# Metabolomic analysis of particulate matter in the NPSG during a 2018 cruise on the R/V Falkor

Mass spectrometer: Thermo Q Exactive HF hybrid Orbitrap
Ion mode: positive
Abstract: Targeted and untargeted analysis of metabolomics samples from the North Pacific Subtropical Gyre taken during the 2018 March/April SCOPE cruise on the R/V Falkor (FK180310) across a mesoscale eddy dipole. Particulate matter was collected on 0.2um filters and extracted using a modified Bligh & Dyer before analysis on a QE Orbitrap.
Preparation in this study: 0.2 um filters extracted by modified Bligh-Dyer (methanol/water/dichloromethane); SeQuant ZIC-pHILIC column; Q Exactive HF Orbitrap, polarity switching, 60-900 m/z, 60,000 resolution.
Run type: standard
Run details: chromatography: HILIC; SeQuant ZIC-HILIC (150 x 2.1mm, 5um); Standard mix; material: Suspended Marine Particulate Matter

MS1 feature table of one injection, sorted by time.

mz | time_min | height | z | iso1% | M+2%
202.108 | 11.17 | 3.7e4 | - | - | -
218.103 | 11.17 | 3.5e4 | - | - | -
196.097 | 11.17 | 3.1e4 | - | - | -
411.066 | 11.19 | 9.3e4 | - | - | -
143.011 | 11.19 | 7.5e4 | - | - | -
498.951 | 11.19 | 5.8e4 | - | - | -
164.107 | 11.19 | 5.8e4 | - | - | -
328.978 | 11.19 | 5.1e4 | - | - | -
290.196 | 11.19 | 4.8e4 | - | - | -
136.076 | 11.19 | 4.4e4 | - | - | -
269.175 | 11.19 | 3.9e4 | - | - | -
251.128 | 11.20 | 3.6e4 | - | - | -
228.069 | 11.22 | 4.3e4 | - | - | -
220.118 | 11.22 | 4.1e4 | - | - | -
185.154 | 11.22 | 4.1e4 | - | - | -
104.908 | 11.22 | 4.1e4 | - | - | -
97.040 | 11.22 | 4.0e4 | - | - | -
222.149 | 11.22 | 3.9e4 | - | - | -
343.547 | 11.22 | 3.8e4 | - | - | -
266.160 | 11.22 | 3.6e4 | - | - | -
139.050 | 11.22 | 3.1e4 | - | - | -
128.118 | 11.22 | 3.1e4 | - | - | -
138.066 | 11.22 | 3.0e4 | - | - | -
262.129 | 11.22 | 2.9e4 | - | - | -
185.026 | 11.23 | 1.1e5 | - | - | -
142.048 | 11.23 | 5.5e4 | - | - | -
99.092 | 11.23 | 5.0e4 | - | - | -
231.123 | 11.23 | 3.2e4 | - | - | -
114.103 | 11.23 | 3.2e4 | - | - | -
207.073 | 11.25 | 4.3e4 | - | - | -
123.011 | 11.25 | 3.8e4 | - | - | -
163.133 | 11.25 | 3.7e4 | - | - | -
129.066 | 11.26 | 3.7e4 | - | - | -
86.072 | 11.28 | 3.2e4 | - | - | -
244.060 | 11.29 | 1.2e5 | - | - | -
229.107 | 11.29 | 4.8e4 | - | - | -
119.036 | 11.29 | 4.5e4 | - | - | -
239.164 | 11.29 | 4.3e4 | - | - | -
302.196 | 11.29 | 4.2e4 | - | - | -
438.998 | 11.29 | 4.1e4 | - | - | -
